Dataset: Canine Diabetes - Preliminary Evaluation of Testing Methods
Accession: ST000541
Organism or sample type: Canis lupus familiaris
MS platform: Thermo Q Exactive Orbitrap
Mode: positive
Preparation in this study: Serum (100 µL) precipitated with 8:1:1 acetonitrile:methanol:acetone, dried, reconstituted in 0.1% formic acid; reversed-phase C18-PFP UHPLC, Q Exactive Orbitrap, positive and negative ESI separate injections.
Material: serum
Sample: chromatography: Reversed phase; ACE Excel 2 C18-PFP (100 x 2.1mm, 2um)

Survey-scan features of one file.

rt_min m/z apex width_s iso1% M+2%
15.93 92.5031 3.5e5 3 - -
15.94 89.5066 7.5e5 2 - -
15.94 85.0760 6.9e5 1 - -
15.97 305.2465 1.1e6 3 25 -
15.97 70.9910 2.0e5 3 - -
15.97 89.0081 4.8e5 5 - -
15.97 361.1660 5.5e5 3 23 37
15.98 89.5066 7.1e5 1 - -
15.98 113.0704 2.3e5 1 - -
15.99 91.0083 4.3e5 2 - -
15.99 427.3589 1.7e5 6 - -
16.00 256.2626 1.2e6 3 18 -
16.00 103.0863 2.0e5 2 - -
16.00 128.1180 3.7e5 1 - -
16.00 126.1025 3.2e5 1 - -
16.00 113.0704 2.6e5 1 - -
16.00 128.0817 1.8e5 1 - -
16.00 91.0055 1.7e5 2 - -
16.01 426.3566 4.1e5 6 - -
16.02 315.2519 7.5e5 3 23 -
16.02 452.2390 3.8e5 14 32 -
16.02 337.2338 3.2e5 3 20 -
16.02 332.2780 1.7e5 3 21 -
16.03 103.0864 2.7e5 1 - -
16.03 87.0915 1.7e5 1 - -
16.03 70.9910 2.0e5 4 - -
16.04 92.5031 3.5e5 2 - -
16.04 81.5203 3.2e5 5 - -
16.05 269.2255 1.1e6 3 22 2
16.05 286.2281 6.4e5 3 22 3
16.05 91.0083 4.0e5 4 - -
16.05 331.2830 1.8e5 4 - -
16.06 89.0081 5.1e5 5 - -
16.06 256.6422 2.1e5 3 - -
16.06 235.1312 1.9e5 3 34 -
16.07 255.6446 4.7e5 3 36 -
16.07 113.0704 3.7e5 1 - -
16.07 128.1180 2.1e5 2 - -
16.07 126.1025 1.9e5 2 - -
16.07 140.0817 1.7e5 4 - -
16.07 85.0760 9.5e5 1 - -
16.07 110.9896 3.6e5 9 - -
16.07 103.0864 2.4e5 2 - -
16.09 89.0080 4.7e5 1 - -
16.09 89.5066 7.0e5 1 - -
16.09 282.2782 6.6e5 3 18 -
16.10 91.0083 4.1e5 2 - -
16.10 91.5020 2.2e5 91 - -
16.10 389.2674 1.8e5 3 25 -
16.10 85.0760 9.0e5 1 - -
16.11 99.0552 4.7e5 1 - -
16.11 89.0080 4.6e5 1 - -
16.11 113.0704 3.7e5 1 - -
16.11 81.0447 3.4e5 1 - -
16.11 92.5031 3.9e5 8 - -
16.11 70.9910 2.4e5 5 - -
16.12 113.0703 2.0e5 1 - -
16.13 89.5065 7.9e5 2 - -
16.13 91.0081 4.0e5 1 - -
16.14 85.0760 6.1e5 1 - -
16.14 127.1115 5.1e5 3 - -
16.14 81.5204 3.2e5 3 - -
16.14 422.2889 1.7e5 3 30 -
16.14 427.2444 1.7e5 3 29 -
16.15 109.0225 4.7e5 9 - -
16.15 91.0082 3.8e5 1 - -
16.16 89.5065 7.5e5 3 - -
16.16 110.9891 3.6e5 15 - -
16.16 103.0864 3.7e5 1 - -
16.16 128.1181 2.9e5 1 - -
16.17 91.0082 3.9e5 1 - -
16.17 113.0704 3.6e5 1 - -
16.17 126.1025 2.1e5 1 - -
16.17 89.0080 5.0e5 4 - -
16.19 111.0534 2.0e5 2 - -
16.20 89.0080 4.7e5 1 - -
16.20 92.5031 3.5e5 4 - -
16.20 70.9909 1.9e5 1 - -
16.20 128.1180 1.7e5 1 - -
16.21 89.5066 7.5e5 3 - -
16.21 81.5203 3.2e5 4 - -
16.21 113.0704 2.8e5 1 - -
16.21 90.9766 2.3e5 43 - -
16.22 140.0678 2.9e5 4 - -
16.22 717.5411 1.7e5 3 62 -
16.23 281.2466 4.4e5 4 24 -
16.23 91.0083 3.9e5 2 - -
16.23 340.1644 2.3e5 4 - -
16.24 85.0759 6.6e5 1 - -
16.26 91.0083 4.4e5 3 - -
16.26 100.0138 1.9e5 120 - -
16.26 70.9909 2.1e5 4 - -
16.28 89.5066 6.9e5 2 - -
16.28 81.5204 3.2e5 6 - -
16.28 282.2781 1.8e5 6 - -
16.29 100.5099 1.0e6 126 - -
16.29 92.5031 3.3e5 3 - -
16.29 103.0864 2.6e5 1 - -
16.30 89.5065 7.6e5 2 - -
16.30 114.0162 1.2e6 141 - -
16.30 70.9910 2.1e5 3 - -
16.31 113.0704 4.8e5 1 - -
16.31 128.1180 2.5e5 3 - -
16.31 140.0816 1.9e5 2 - -
16.31 126.1025 1.8e5 3 - -
16.32 92.5031 3.7e5 3 - -
16.32 85.0760 8.9e5 1 4 -
16.32 89.5065 7.4e5 2 - -
16.34 89.0081 5.0e5 3 - -
16.34 109.0225 4.5e5 5 - -
16.35 255.2098 3.0e5 4 - -
16.36 89.0081 4.4e5 2 - -
16.36 81.5204 3.1e5 3 - -
16.37 92.5031 3.4e5 1 - -
16.37 101.5085 1.7e5 71 - -
16.38 85.0760 1.0e6 1 - -
16.38 113.0704 3.4e5 1 - -
16.38 128.1180 2.4e5 1 - -
16.38 103.0864 2.4e5 2 - -
16.38 81.0447 2.1e5 7 - -
16.38 126.1025 2.1e5 2 - -
16.38 109.0225 4.1e5 3 - -
16.39 445.3338 2.2e5 21 - -
16.39 89.0081 4.8e5 2 - -
16.39 92.5031 3.7e5 4 - -
16.39 70.9910 2.4e5 6 - -
16.39 160.9825 1.9e5 28 - -
16.40 467.3155 3.1e5 25 - -
16.41 370.3537 3.7e5 116 19 -
16.41 81.5204 3.3e5 4 - -
16.43 85.0759 6.3e5 1 - -
16.43 91.0084 4.3e5 6 - -
16.43 113.0704 4.5e5 1 - -
16.43 128.1180 3.0e5 1 - -
16.43 126.1026 2.2e5 1 - -
16.44 99.0552 3.6e5 1 - -
16.44 122.0710 2.3e5 1 - -
16.44 103.0864 2.3e5 1 - -
16.44 140.0816 1.8e5 2 - -
16.44 89.5066 7.8e5 6 - -
16.44 70.9910 2.0e5 2 - -
16.45 92.5031 3.4e5 6 - -
16.45 85.0760 9.5e5 2 4 -
16.46 91.0083 4.3e5 2 - -
16.46 113.0704 2.5e5 1 - -
16.46 81.0447 2.3e5 7 - -
16.47 91.0082 3.9e5 1 - -
16.47 81.5204 3.1e5 3 - -
16.47 70.9910 2.1e5 2 - -
16.49 85.0760 6.4e5 1 - -
16.50 85.0760 9.6e5 1 - -
16.50 89.0081 4.3e5 2 - -
16.51 89.5066 7.0e5 1 - -
16.52 70.9910 2.0e5 2 - -
16.53 70.9909 2.3e5 1 - -
16.53 91.0083 4.2e5 2 - -
16.53 89.0081 4.0e5 2 - -
16.54 369.3505 1.1e6 122 - -
16.54 85.0760 7.2e5 1 - -
16.54 89.5066 7.0e5 1 - -
16.55 81.5204 3.1e5 4 - -
16.55 89.5066 7.3e5 2 - -
16.55 92.5030 3.5e5 1 - -
16.56 89.0081 3.8e5 2 - -
16.57 256.9151 2.6e5 46 - -
16.58 89.0081 4.2e5 4 - -
16.60 119.0254 1.8e5 40 - -
16.60 89.5066 8.2e5 2 - -
16.61 91.0084 4.3e5 11 - -
16.61 92.5031 3.6e5 5 - -
16.62 81.5204 3.4e5 3 - -
16.62 149.0227 2.9e5 7 - -
16.62 70.9910 2.3e5 6 - -
16.63 413.2650 4.1e5 6 29 -
16.63 285.6446 3.2e5 5 - -
16.63 89.5066 8.1e5 1 - -
16.64 89.0081 4.1e5 2 - -
16.65 110.9888 3.5e5 4 - -
16.66 92.5031 3.3e5 1 - -
16.66 89.5066 7.9e5 2 - -
16.67 118.0279 3.3e5 141 - -
16.67 92.5031 3.8e5 1 - -
16.67 81.5204 3.4e5 2 - -
16.68 103.0501 3.2e5 123 - -
16.68 358.3667 4.3e5 6 - -
16.69 223.0626 1.7e5 3 - -
16.69 633.1484 7.0e5 2 61 42
16.70 110.9893 3.4e5 3 - -
16.70 81.5204 3.6e5 2 - -
16.71 89.0081 4.5e5 5 - -
16.72 89.5066 7.7e5 3 - -
16.73 92.5031 3.1e5 2 - -
16.74 88.0756 2.5e5 18 - -
16.74 91.0082 4.1e5 1 - -
16.75 226.1794 2.0e5 3 - -
16.76 81.5203 4.0e5 3 - -
16.76 89.5066 8.2e5 3 - -
16.76 92.5031 3.5e5 1 - -
16.76 109.0225 5.7e5 36 - -
16.77 228.1951 5.1e5 3 - -
